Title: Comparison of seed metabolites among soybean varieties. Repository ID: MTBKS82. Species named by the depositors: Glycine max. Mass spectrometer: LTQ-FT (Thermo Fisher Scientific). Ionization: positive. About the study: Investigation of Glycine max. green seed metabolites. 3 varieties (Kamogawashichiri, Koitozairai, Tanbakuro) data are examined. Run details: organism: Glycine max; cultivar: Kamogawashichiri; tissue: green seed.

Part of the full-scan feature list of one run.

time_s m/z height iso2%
2149 1140.618 2.0e3 -
2149 980.655 2.0e3 -
2149 981.228 1.8e3 -
2149 610.259 1.7e3 -
2149 610.295 1.5e3 -
2149 625.289 1.1e3 -
2151 679.391 7.5e3 -
2151 784.935 4.5e3 -
2151 715.523 2.5e3 -
2151 965.867 2.1e3 -
2151 711.497 1.6e3 -
2151 380.039 1.4e3 -
2154 696.417 7.6e3 -
2154 1101.606 2.3e3 -
2154 784.536 2.2e3 -
2154 1120.762 2.0e3 -
2154 966.976 2.0e3 -
2154 773.908 2.0e3 -
2154 715.575 1.9e3 -
2154 784.868 1.3e3 -
2154 965.798 1.2e3 -
2154 392.469 1.2e3 -
2156 773.489 1.9e3 -
2156 785.330 1.9e3 -
2156 1101.575 1.5e3 -
2156 610.232 1.4e3 -
2159 379.039 3.4e3 -
2159 1288.577 2.1e3 -
2159 773.688 1.8e3 -
2159 609.229 1.6e3 -
2159 785.397 1.5e3 -
2159 981.123 1.4e3 -
2159 1102.538 1.3e3 -
2159 1307.582 1.3e3 -
2161 1059.575 3.8e3 -
2161 236.184 2.4e3 -
2161 810.828 1.2e3 -
2161 1139.703 1.1e3 -
2164 714.518 4.6e3 -
2164 469.354 3.2e3 -
2164 774.349 2.8e3 -
2164 810.963 1.4e3 -
2164 966.648 1.3e3 -
2164 966.401 1.1e3 -
2167 810.943 1.9e3 -
2167 785.379 1.7e3 -
2167 965.998 1.1e3 -
2169 540.612 3.8e3 -
2169 378.038 3.2e3 -
2169 773.174 2.6e3 -
2169 714.587 2.1e3 -
2169 810.326 1.6e3 -
2172 376.019 2.4e3 -
2172 608.393 2.1e3 -
2172 784.510 2.0e3 -
2174 714.482 3.0e3 -
2174 709.481 2.1e3 -
2174 907.507 2.1e3 -
2174 966.053 2.0e3 -
2174 1288.246 1.8e3 -
2174 1119.640 1.6e3 -
2174 1104.709 1.6e3 -
2174 1123.507 1.4e3 -
2174 304.641 1.1e3 -
2177 1118.691 4.0e3 -
2177 967.686 1.9e3 -
2177 773.418 1.7e3 -
2177 811.466 1.2e3 -
2177 773.210 9.1e2 -
2180 378.015 2.9e3 -
2180 784.734 2.4e3 -
2180 810.872 2.3e3 -
2180 1123.591 1.5e3 -
2180 714.439 9.8e2 -
2180 1124.738 8.9e2 -
2182 1118.778 2.4e3 -
2182 785.183 1.7e3 -
2182 967.254 9.0e2 -
2182 685.449 8.8e2 -
2182 1119.557 8.5e2 -
2185 941.511 3.6e3 -
2185 980.979 1.6e3 -
2185 715.593 1.1e3 -
2185 626.279 1.1e3 -
2185 785.529 8.6e2 -
2187 1119.753 3.5e3 -
2187 778.539 2.4e3 -
2187 707.464 2.3e3 -
2187 1118.870 9.6e2 -
2187 714.456 9.1e2 -
2190 376.018 2.2e3 -
2190 1140.565 1.2e3 -
2190 738.548 1.0e3 -
2193 785.131 1.6e3 -
2196 378.039 2.7e3 -
2196 966.151 1.3e3 -
2196 965.973 1.1e3 -
2196 610.246 1.1e3 -
2196 773.088 1.0e3 -
2196 1123.552 9.6e2 -
2198 610.296 1.2e3 -
2198 810.850 1.1e3 -
2198 739.471 8.8e2 -
2201 1124.714 1.7e3 -
2201 980.755 1.3e3 -
2201 380.023 1.3e3 -
2201 1139.744 1.3e3 -
2201 559.352 1.3e3 -
2201 376.054 1.1e3 -
2201 117.589 9.8e2 -
2204 379.044 8.6e2 -
2207 236.184 2.6e3 -
2207 714.608 1.3e3 -
2207 1118.598 1.1e3 -
2207 966.842 8.8e2 -
2209 966.406 1.6e3 -
2209 1104.712 1.2e3 -
2209 784.670 9.2e2 -
2212 551.352 2.3e3 -
2215 378.015 2.1e3 -
2215 784.935 1.9e3 -
2215 784.735 1.5e3 -
2215 785.377 1.0e3 -
2215 811.375 1.0e3 -
2217 743.471 1.0e3 -
2220 728.524 1.7e3 -
2220 1102.792 1.3e3 -
2220 610.233 1.2e3 -
2223 1118.551 1.7e3 -
2223 1101.644 1.6e3 -
2223 380.027 1.3e3 -
2225 249.206 1.8e3 -
2225 1119.641 1.4e3 -
2228 518.296 3.0e3 -
2228 810.461 1.8e3 -
2228 1133.798 9.2e2 -
2230 1118.857 1.2e3 -
2230 714.441 9.3e2 -
2230 739.437 8.9e2 -
2233 259.160 4.7e3 -
2233 259.158 4.5e3 -
2233 376.019 2.3e3 -
2233 1139.700 1.7e3 -
2233 259.152 1.4e3 -
2233 966.366 1.3e3 -
2233 810.851 1.1e3 -
2235 518.353 4.4e3 -
2235 966.585 2.7e3 -
2235 518.363 2.1e3 -
2235 236.185 1.9e3 -
2235 259.168 1.4e3 -
2235 380.042 1.2e3 -
2235 518.277 1.1e3 -
2235 784.467 1.0e3 -
2237 541.281 1.9e3 -
2237 609.269 1.3e3 -
2239 1102.579 1.4e3 -
2242 784.796 9.3e2 -
2242 743.460 8.8e2 -
2244 609.307 2.6e3 -
2244 378.015 2.4e3 -
2247 599.409 3.5e3 -
2247 332.279 2.6e3 -
2247 377.041 2.0e3 -
2247 449.257 1.7e3 -
2249 811.922 2.1e3 -
2249 1118.646 2.0e3 -
2249 449.276 1.7e3 -
2249 332.284 1.1e3 -
2249 376.053 1.1e3 -
2251 378.039 3.3e3 -
2251 478.247 2.0e3 -
2251 926.617 1.6e3 -
2251 304.640 1.5e3 -
2251 188.017 1.1e3 -
2251 1140.617 1.0e3 -
2251 1102.536 1.0e3 -
2253 239.143 5.8e3 -
2253 1118.691 5.1e3 -
2253 479.281 4.0e3 -
2253 479.313 3.4e3 -
2253 955.578 3.4e3 -
2253 239.145 2.6e3 -
2253 239.147 2.0e3 -
2253 926.525 2.0e3 -
2253 610.261 1.2e3 -
2255 1074.591 4.1e3 -
2255 478.318 4.0e3 -
2255 597.279 2.0e3 -
2255 239.136 1.5e3 -
2255 559.352 1.4e3 -
2255 239.151 1.3e3 -
2255 466.303 1.2e3 -
2255 756.580 1.1e3 -
2258 614.330 7.1e3 -
2258 1186.766 2.0e3 -
2258 449.277 1.5e3 -
2258 597.255 1.4e3 -
2258 540.928 1.1e3 -
2260 1057.541 2.5e3 -
2260 466.298 1.8e3 -
2260 579.293 1.8e3 -
2260 1104.707 1.5e3 -
2262 466.293 5.8e3 -
2262 449.252 3.4e3 -
2262 784.980 1.7e3 -
2262 1102.787 1.7e3 -
2262 714.454 1.4e3 -
2262 810.962 1.3e3 -
2262 236.179 1.1e3 -
2262 1123.779 9.4e2 -
2262 1133.834 9.3e2 -
2262 466.263 8.5e2 -
2264 540.947 4.2e3 -
2264 897.526 3.3e3 -
2264 449.239 2.4e3 -
2264 609.268 2.0e3 -
2264 611.288 1.4e3 -
2264 810.395 1.3e3 -
2264 466.278 1.3e3 -
2267 609.295 3.4e3 -
2267 449.246 2.1e3 -
2267 739.553 1.2e3 -
2270 449.271 3.7e3 -
2270 376.018 2.2e3 -
2270 738.566 1.4e3 -
2270 449.283 1.2e3 -
2270 810.327 1.2e3 -
2270 1147.759 1.2e3 -
2270 1139.565 1.1e3 -
2272 1494.646 2.0e3 -
2272 708.469 1.3e3 -
2272 1123.556 8.5e2 -
2275 378.016 2.2e3 -
2275 450.256 1.2e3 -
2277 518.284 2.0e3 -
2277 1139.615 1.8e3 -
2280 966.585 3.0e3 -
2282 518.297 2.8e3 -
2282 376.019 2.6e3 -
2282 259.160 2.5e3 -
2282 378.029 2.0e3 -
2282 259.158 1.8e3 -
2282 518.362 1.4e3 -
2282 1140.559 1.0e3 -
2284 967.588 3.1e3 -
2284 1119.818 2.1e3 -
2284 980.609 1.8e3 -
2286 1046.589 3.8e3 -
2286 553.277 2.3e3 -
2286 515.295 1.6e3 -
2286 1011.554 1.5e3 -
2286 532.380 1.4e3 -
2286 353.252 9.9e2 -
2288 532.310 7.0e3 -
2288 248.651 5.4e3 -
2288 963.582 5.3e3 -
2288 1252.822 5.0e3 -
2288 248.656 4.9e3 -
2288 248.654 4.1e3 -
2288 1123.592 3.1e3 -
2288 257.659 2.9e3 -
2288 266.170 2.8e3 -
2288 498.290 2.5e3 -
2288 1118.637 2.3e3 -
2288 498.281 2.3e3 -
2288 380.038 2.1e3 -
2288 257.657 2.0e3 -
2288 945.573 2.0e3 -
2288 248.660 1.9e3 -
2288 353.260 1.6e3 -
2288 537.304 1.4e3 -
2290 532.361 4.7e3 92
2290 574.358 3.0e3 -
2290 1046.554 2.5e3 -
2290 515.284 2.5e3 -
2290 249.206 1.7e3 -
2290 497.268 1.5e3 -
2290 559.341 1.4e3 -
2290 257.661 1.3e3 -
2290 519.291 1.3e3 -
2290 1118.862 1.2e3 -
2292 515.311 5.6e3 -
2292 625.264 8.6e2 -
2295 992.609 3.5e3 -
2295 1101.612 2.2e3 -
2295 810.394 1.8e3 -
2297 773.749 3.3e3 -
2297 810.349 1.3e3 -
2299 478.283 3.5e3 -
2299 478.311 3.1e3 -
2299 478.270 2.7e3 -
2299 378.016 2.5e3 -
2299 478.318 1.5e3 -
2299 810.827 1.2e3 -
2299 743.510 1.1e3 -
2299 714.489 9.8e2 -
2302 478.277 5.3e3 -
2302 966.433 3.2e3 -
2302 810.897 1.5e3 -
2302 1140.572 8.8e2 -
2304 469.354 3.4e3 -
2304 1123.552 1.1e3 -
2304 559.342 1.1e3 -
2306 236.184 3.2e3 -
2306 609.265 2.0e3 -
2309 378.039 2.8e3 -
2309 772.948 1.7e3 -
2312 1140.707 1.3e3 -
2312 810.326 1.3e3 -
2312 1132.791 1.2e3 -
2314 405.197 9.9e2 -
2314 376.053 8.4e2 -
2317 714.507 7.6e3 -
2317 376.019 2.0e3 -
2317 304.641 1.6e3 -
2317 716.513 1.0e3 -
2322 391.286 1.7e3 -
2322 249.206 1.5e3 -
2322 1118.551 1.4e3 -
2322 756.517 9.7e2 -
2322 715.476 8.9e2 -
2322 1101.828 8.6e2 -
2324 1118.777 2.8e3 -
2324 515.313 2.7e3 -
2324 1252.822 2.5e3 -
2324 1010.503 2.3e3 -
2324 609.269 1.7e3 -
2324 1120.755 1.6e3 -
2324 1123.735 1.4e3 -
2324 756.536 1.2e3 -
2324 540.621 9.9e2 -
2324 188.017 9.1e2 -
2327 761.448 5.7e3 -
2327 515.341 4.1e3 -
2327 353.268 2.2e3 -
2327 532.329 2.1e3 -
2327 597.303 2.0e3 -
2327 743.435 1.9e3 -
2327 726.506 1.4e3 -
2329 1132.707 1.3e3 -
2332 1123.709 2.7e3 -
2332 811.374 1.0e3 -
2334 541.281 3.0e3 -
2334 773.748 1.5e3 -
2334 724.491 1.2e3 -
2337 756.554 7.5e3 -
2337 715.511 4.5e3 -
2337 1139.700 1.8e3 -
2339 378.015 2.7e3 -
2339 785.156 1.7e3 -
2339 377.041 1.6e3 -
2339 714.473 1.5e3 -
2339 308.001 1.3e3 -
2339 1119.639 1.2e3 -
2339 740.477 1.1e3 -
2339 117.589 1.0e3 -
2342 610.284 7.6e3 -
2342 811.419 6.3e3 -
2342 784.754 3.5e3 -
2342 610.259 1.5e3 -
2342 811.444 1.1e3 -
2342 1140.570 1.1e3 -
2342 714.528 9.9e2 -
2342 1119.602 9.5e2 -
2344 687.492 1.6e3 -
2344 571.473 1.6e3 -
2347 304.634 1.5e3 -
2347 599.410 1.3e3 -
2347 608.270 1.1e3 -
2347 778.541 9.6e2 -
2350 743.487 4.9e3 -
2350 738.470 4.2e3 -
2350 738.433 2.7e3 -
2350 738.453 2.2e3 -
2350 376.019 2.1e3 -
2350 551.854 1.9e3 -
2350 541.284 1.4e3 -
2350 1119.645 9.4e2 -
2352 609.295 3.4e3 -
2352 1132.705 1.9e3 -
2355 739.533 2.5e3 -
2355 369.245 1.7e3 -
2355 723.496 1.2e3 -
2355 1123.761 9.4e2 -
2357 626.279 1.5e3 -
2357 746.506 1.1e3 -
2357 756.537 1.0e3 -
2360 378.016 2.3e3 -
2360 1001.570 1.8e3 -
2360 1146.756 1.8e3 -
2360 708.469 1.8e3 -
2360 376.052 1.0e3 -
2360 1118.600 9.4e2 -
2360 625.249 8.6e2 -
2362 377.041 1.8e3 -
2362 369.250 1.1e3 -
2362 760.511 1.1e3 -
2365 744.490 3.3e3 -
2365 391.284 2.0e3 -
